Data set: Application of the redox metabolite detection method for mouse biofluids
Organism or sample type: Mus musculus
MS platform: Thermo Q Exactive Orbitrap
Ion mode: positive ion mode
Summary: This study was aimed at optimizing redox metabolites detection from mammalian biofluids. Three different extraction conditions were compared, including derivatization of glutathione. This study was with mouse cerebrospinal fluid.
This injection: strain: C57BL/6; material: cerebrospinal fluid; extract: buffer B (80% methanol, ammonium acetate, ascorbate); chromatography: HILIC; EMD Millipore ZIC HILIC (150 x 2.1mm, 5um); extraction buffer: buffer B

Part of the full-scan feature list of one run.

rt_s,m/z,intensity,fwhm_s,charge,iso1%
227,114.068,1.5e5,15,-,-
227,109.076,9.9e4,17,-,-
227,437.345,9.7e4,276,-,-
228,266.024,9.8e4,20,-,-
231,440.139,8.9e4,26,-,-
234,118.123,2.6e5,17,-,-
234,150.112,1.9e5,20,-,-
234,150.076,1.8e5,30,-,-
234,350.071,9.3e4,18,-,-
236,243.097,1.8e5,39,1,14
239,148.982,2.4e5,26,-,-
239,274.975,2.4e5,21,-,-
239,400.967,1.0e5,20,-,-
240,217.082,4.3e5,18,1,9
240,171.076,2.4e5,26,-,-
248,268.104,8.2e6,21,1,11
248,130.159,1.4e6,50,-,-
248,136.062,3.2e5,41,-,-
248,269.100,1.0e5,21,-,-
250,74.096,7.5e6,15,-,-
250,181.090,1.8e5,32,-,-
253,252.107,2.9e5,21,-,-
256,180.087,2.5e6,35,-,-
256,215.102,3.1e5,44,-,-
257,220.118,3.1e6,23,1,10
257,157.097,5.1e5,20,1,8
257,301.102,1.0e5,23,-,-
259,143.081,2.3e6,8,-,-
259,161.056,3.3e5,18,-,-
259,162.998,1.2e5,23,-,-
263,242.099,1.5e5,24,-,-
265,143.081,3.9e6,6,1,8
265,267.008,3.2e5,24,1,9
266,114.091,5.9e5,47,-,-
266,157.170,2.0e5,63,-,-
266,162.076,9.6e4,48,-,-
268,125.071,2.8e5,44,-,-
269,297.180,2.0e5,30,-,-
274,114.066,8.4e5,8,-,-
274,199.071,4.1e5,23,1,11
274,191.066,1.4e5,20,-,-
275,217.082,1.3e6,21,1,10
278,141.113,6.9e5,21,1,7
278,192.087,1.5e5,23,-,-
278,167.045,9.0e4,21,-,-
280,239.064,1.2e5,18,-,-
283,188.055,3.8e5,21,1,8
283,232.019,1.2e5,20,-,-
284,129.105,1.1e6,9,-,-
284,171.029,8.9e4,18,-,-
286,74.096,6.5e6,53,-,-
286,114.066,1.9e6,14,1,5
286,407.269,2.3e5,336,1,33
286,129.066,1.9e5,20,-,-
293,120.081,5.4e5,21,1,9
293,242.066,2.2e5,26,-,-
293,220.077,9.5e4,20,-,-
295,176.113,4.3e6,20,-,-
295,129.105,2.1e6,12,-,-
295,166.086,9.7e5,21,1,10
295,175.110,3.2e5,21,-,-
296,201.087,8.2e5,35,1,8
296,128.101,1.8e5,20,-,-
296,241.154,9.7e4,30,-,-
298,223.069,3.3e5,20,1,9
298,158.117,2.7e5,21,-,-
298,150.076,2.5e5,23,-,-
299,185.056,1.7e5,26,-,-
305,317.097,3.0e5,26,1,15
311,148.060,2.3e5,50,-,-
313,137.046,5.9e6,21,1,6
313,114.091,5.4e5,29,-,-
313,182.104,3.4e5,21,1,9
313,245.998,1.8e5,27,-,-
319,159.028,5.0e5,23,1,8
320,112.050,9.9e4,20,-,-
325,173.092,2.1e6,20,1,7
326,74.096,5.3e6,6,-,-
326,129.066,9.2e5,17,1,6
326,111.055,7.1e5,23,1,8
329,139.119,1.4e6,9,-,-
331,151.048,9.1e4,14,-,-
334,144.102,3.3e5,20,-,-
334,132.102,2.9e5,45,-,-
340,130.159,1.4e6,100,-,-
345,171.124,1.1e5,20,-,-
346,74.096,4.2e6,11,-,-
346,135.102,3.9e5,21,-,-
346,219.097,9.9e4,12,-,-
349,76.076,9.3e4,17,-,-
351,128.953,4.0e5,54,-,-
351,277.103,1.1e5,27,-,-
352,204.123,5.3e5,20,1,12
354,118.086,3.5e5,8,-,-
355,259.092,1.9e5,26,-,-
357,137.046,2.4e6,20,-,-
357,291.069,8.0e5,20,1,11
357,269.088,7.7e5,20,1,10
357,271.092,3.4e5,20,1,13
357,92.110,3.0e5,20,-,-
357,307.043,2.4e5,18,-,-
357,173.056,1.6e5,33,-,-
357,231.097,1.6e5,26,-,-
357,314.146,1.2e5,23,-,-
357,218.113,1.2e5,33,-,-
357,195.038,9.0e4,24,-,-
361,139.119,2.0e6,21,-,-
361,114.091,5.6e5,38,-,-
364,118.086,8.9e5,18,1,5
364,221.110,1.5e5,8,1,17
366,242.113,1.9e5,18,1,11
370,138.049,2.8e5,23,-,-
370,188.071,2.7e5,21,1,13
370,211.069,9.4e4,15,-,-
372,156.072,8.1e5,17,-,-
372,189.087,3.9e5,17,-,-
372,150.058,2.7e5,18,-,-
372,205.097,2.7e5,21,-,-
372,130.050,2.0e5,21,-,-
372,129.018,9.9e4,18,-,-
375,170.970,3.2e5,20,-,-
375,189.039,2.2e5,20,1,12
376,443.017,9.4e4,20,-,-
378,233.003,7.2e5,27,-,-
381,203.103,8.4e5,20,1,8
381,139.050,1.4e5,24,-,-
381,102.055,1.4e5,33,-,-
381,120.065,1.4e5,32,-,-
382,114.091,5.5e5,14,-,-
384,254.985,1.2e5,33,-,-
388,159.076,2.6e5,24,-,-
393,244.092,3.6e5,21,1,10
394,135.102,3.8e5,6,-,-
394,266.074,2.2e5,20,-,-
396,112.051,3.0e5,21,-,-
396,141.066,1.7e5,23,-,-
397,113.071,1.2e5,6,-,-
402,74.096,4.2e6,14,-,-
403,130.159,1.2e6,23,-,-
403,229.154,2.2e5,18,-,-
403,157.061,8.9e4,24,-,-
409,152.057,2.0e5,23,-,-
409,282.119,1.3e5,21,-,-
412,74.096,4.6e6,21,-,-
412,185.092,1.7e5,6,-,-
412,113.071,1.4e5,6,-,-
412,143.082,9.8e4,6,-,-
412,197.165,8.9e4,32,-,-
414,128.953,5.5e5,45,-,-
415,244.079,9.7e4,47,-,-
417,185.165,1.3e5,41,-,-
417,144.927,9.6e4,44,-,-
418,204.087,1.2e5,74,-,-
420,173.056,1.0e5,26,-,-
423,170.092,2.5e5,20,1,8
425,74.096,4.6e6,14,-,-
425,124.100,9.4e5,15,-,-
425,77.091,2.2e5,18,-,-
425,118.086,2.1e5,24,-,-
425,177.051,1.4e5,20,-,-
431,172.980,1.0e5,26,-,-
435,74.096,4.7e6,14,-,-
440,150.998,5.1e5,23,-,-
440,279.006,1.3e5,17,-,-
440,254.971,9.4e4,20,-,-
441,130.159,1.3e6,11,-,-
447,122.084,7.2e6,18,-,-
447,74.096,5.0e6,5,-,-
447,182.081,5.5e5,21,1,9
447,121.081,2.6e5,17,-,-
447,75.076,2.6e5,17,-,-
447,116.071,1.4e5,18,-,-
447,269.074,9.0e4,17,-,-
447,182.190,8.8e4,74,-,-
449,130.159,1.4e6,11,-,-
449,114.091,5.4e5,53,-,-
449,247.092,3.6e5,20,1,11
449,111.092,1.6e5,6,-,-
449,115.123,1.5e5,45,-,-
450,192.108,2.1e6,20,-,-
450,145.099,4.2e5,20,-,-
450,165.055,1.4e5,20,1,14
450,191.105,1.3e5,18,-,-
450,130.067,1.2e5,9,-,-
450,175.058,1.0e5,18,-,-
450,189.123,9.8e4,18,-,-
452,174.085,4.4e5,20,-,-
452,236.014,2.9e5,21,-,-
452,136.076,1.1e5,21,-,-
456,218.987,1.1e5,14,-,-
458,74.096,5.4e6,17,-,-
458,130.159,1.3e6,12,-,-
459,189.087,1.7e5,24,-,-
461,175.071,1.1e5,42,-,-
465,284.196,2.0e5,59,-,-
465,183.162,1.1e5,12,-,-
473,212.095,2.5e6,56,1,8
473,89.035,1.6e6,18,1,2
473,172.067,1.1e6,4,-,-
473,203.066,5.0e5,16,1,8
473,261.108,2.8e5,15,1,16
474,185.056,1.6e5,18,-,-
474,225.048,1.3e5,13,-,-
474,249.108,1.2e5,12,-,-
476,166.053,1.4e6,6,-,-
477,194.085,2.1e5,41,-,-
477,200.103,9.3e4,16,-,-
479,74.096,6.0e6,21,-,-
479,162.112,2.0e6,15,1,8
479,130.159,1.5e6,31,-,-
480,135.102,4.4e5,127,-,-
480,160.133,3.1e5,15,1,8
480,104.071,3.0e5,184,-,-
482,166.053,2.1e6,6,1,6
482,188.035,2.5e5,18,-,-
482,333.010,2.0e5,27,1,13
483,303.049,3.6e5,15,1,10
483,149.027,2.5e5,13,-,-
483,352.054,1.2e5,21,-,-
483,196.982,8.9e4,31,-,-
485,74.096,6.9e6,13,-,-
485,172.067,6.8e6,15,-,-
485,154.043,6.4e5,13,-,-
485,194.049,6.3e5,18,-,-
485,298.093,5.7e5,15,1,10
485,171.113,4.9e5,236,-,-
485,190.107,4.1e5,39,1,10
485,175.108,3.7e5,16,-,-
485,171.064,3.2e5,13,-,-
485,174.063,3.0e5,15,-,-
485,325.031,2.6e5,18,1,11
485,317.032,2.3e5,28,1,19
485,326.125,2.2e5,16,-,-
485,297.097,1.5e5,15,-,-
485,497.046,1.1e5,25,-,-
485,302.052,1.0e5,15,-,-
486,295.050,2.4e5,21,1,16
486,311.028,1.7e5,21,-,-
486,475.052,1.1e5,27,1,23
486,365.173,1.0e5,15,-,-
486,263.000,1.0e5,27,-,-
488,114.091,5.9e5,54,-,-
488,284.982,1.5e5,34,-,-
489,491.029,1.1e5,25,-,-
491,339.027,3.9e5,27,1,13
495,181.008,1.2e6,33,1,4
498,74.096,5.1e6,11,-,-
498,123.040,1.6e5,23,-,-
498,277.089,1.3e5,17,-,-
501,205.068,1.0e6,18,1,7
507,74.096,6.2e6,8,-,-
515,263.073,3.8e5,21,1,9
515,219.097,1.8e5,21,-,-
515,292.102,1.5e5,15,1,16
515,203.066,1.5e5,18,-,-
515,225.048,9.1e4,15,-,-
516,310.113,3.9e5,15,1,13
516,332.095,2.7e5,14,1,13
516,274.092,2.1e5,15,1,14
516,250.051,1.2e5,29,-,-
516,354.076,9.4e4,15,-,-
521,441.162,1.9e6,14,1,20
521,234.077,1.0e6,27,-,-
522,120.065,7.5e5,17,-,-
522,125.076,6.6e5,15,-,-
522,102.055,1.1e5,20,-,-
524,302.070,1.2e5,36,-,-
524,383.115,1.2e5,26,-,-
525,244.079,4.4e5,30,-,-
527,74.096,8.1e6,15,-,-
527,156.077,3.3e6,23,1,6
527,178.059,7.5e5,17,-,-
527,204.056,2.9e5,29,1,18
527,110.071,1.4e5,23,-,-
527,177.051,1.2e5,17,-,-
527,219.026,1.1e5,27,-,-
528,165.088,7.9e6,21,-,-
530,118.079,1.0e6,23,-,-
530,164.091,1.6e5,21,-,-
531,187.070,1.6e6,15,-,-
531,164.085,3.4e5,21,-,-
531,128.953,2.5e5,38,-,-
531,165.051,1.2e5,33,-,-
531,180.978,9.7e4,24,-,-
533,154.059,3.9e5,11,-,-
533,136.048,2.6e5,9,-,-
533,521.381,1.6e5,29,1,28
533,493.350,1.2e5,26,-,-
534,203.052,4.3e6,29,-,-
534,280.092,9.3e4,12,-,-
536,132.071,2.5e5,12,-,-
537,132.069,9.9e4,14,-,-
537,263.146,9.0e4,14,-,-
539,132.077,4.6e7,17,1,4
539,90.055,1.0e6,11,1,4
539,133.074,3.9e5,17,-,-
539,94.062,2.4e5,14,-,-
539,114.066,2.4e5,18,-,-
539,391.101,2.1e5,14,-,-
539,253.964,1.2e5,30,-,-
539,281.029,9.9e4,8,-,-
539,255.145,9.1e4,14,-,-
539,180.086,9.0e4,35,-,-
540,258.110,6.6e5,14,1,9
540,307.026,4.0e5,27,-,-
540,132.083,1.0e5,17,-,-
540,306.029,9.6e4,29,-,-
543,231.982,4.7e5,20,1,10
543,159.998,4.3e5,18,-,-
543,390.051,1.3e5,14,1,21
545,74.096,9.0e6,14,-,-
545,144.982,2.7e5,78,-,-
545,440.976,2.7e5,17,1,17
545,129.066,2.3e5,18,-,-
545,130.044,1.4e5,17,-,-
546,171.149,8.8e5,155,-,-
546,147.069,2.2e5,17,-,-
546,217.129,1.2e5,15,-,-
546,130.010,9.0e4,18,-,-
548,126.022,5.6e5,18,-,-
548,169.986,1.8e5,20,-,-
548,649.969,9.7e4,14,-,-
549,84.044,1.6e6,12,1,5
551,130.043,8.8e4,18,-,-
552,114.091,6.4e5,78,-,-
552,171.076,3.2e5,20,1,13
552,225.053,1.1e5,17,-,-
554,147.076,4.9e7,18,1,0
554,130.050,4.1e7,18,1,5
554,148.080,2.8e6,18,1,10
554,135.101,5.0e5,47,-,-
554,101.071,4.0e5,18,-,-
554,148.073,3.6e5,18,-,-
554,400.033,1.8e5,15,-,-
554,249.108,1.4e5,17,-,-
554,183.149,1.4e5,50,-,-
554,102.055,1.2e5,20,-,-
555,169.058,7.2e6,14,1,5
555,191.040,1.3e6,15,-,-
555,151.048,1.1e6,14,1,7
555,152.032,6.3e5,14,-,-
555,315.127,1.9e5,10,-,-
555,337.096,1.3e5,14,-,-
555,131.047,1.3e5,18,-,-
555,331.092,1.0e5,12,-,-
555,337.108,1.0e5,12,-,-
557,185.032,6.5e5,12,1,6
557,359.091,2.4e5,12,-,-
557,207.014,1.1e5,14,-,-
557,353.074,1.1e5,14,-,-
557,226.049,1.0e5,15,-,-
560,234.077,4.5e5,11,1,7
560,250.051,1.5e5,9,-,-
560,210.072,1.2e5,15,-,-
560,209.038,8.8e4,12,-,-
561,74.096,9.4e6,18,1,5
561,102.128,3.8e5,151,-,-
561,213.022,1.4e5,12,-,-
571,144.927,9.3e4,76,-,-
575,135.102,3.9e5,24,-,-
577,139.018,1.2e5,32,-,-
578,74.096,9.1e6,9,-,-
578,130.159,1.1e6,98,-,-
578,227.114,3.3e5,15,1,15
578,144.982,2.8e5,145,-,-
578,117.139,1.6e5,87,-,-
578,146.980,1.5e5,244,-,-
578,162.076,1.2e5,27,-,-
578,202.068,9.2e4,11,-,-
581,154.074,9.7e5,14,-,-
581,136.064,1.7e5,12,-,-
581,150.014,1.3e5,18,-,-
581,198.038,1.2e5,14,-,-
583,106.050,2.0e5,17,-,-
583,148.060,1.2e5,15,-,-
583,110.057,1.1e5,15,-,-
589,74.096,8.3e6,12,-,-
590,139.055,2.6e5,15,-,-
592,184.073,1.9e5,15,-,-
592,183.019,1.3e5,14,-,-
592,139.018,1.3e5,14,-,-
596,74.096,9.8e6,17,-,-
596,139.123,6.1e5,69,-,-
596,114.091,5.3e5,15,-,-
596,176.103,3.1e5,17,1,7
596,159.076,2.4e5,15,-,-
596,198.085,2.3e5,15,-,-
596,113.107,2.0e5,133,-,-
598,135.102,3.6e5,20,-,-
599,139.018,1.2e5,9,-,-
603,241.129,6.1e5,17,1,10
603,156.077,5.9e5,17,1,7
603,139.123,5.7e5,67,-,-
603,210.035,1.5e5,24,-,-
605,166.071,1.8e6,24,1,6
605,182.165,1.3e5,74,-,-
607,212.043,2.5e5,13,-,-
609,276.119,2.6e5,15,-,-
609,132.077,1.6e5,20,-,-
612,74.096,7.3e6,15,-,-
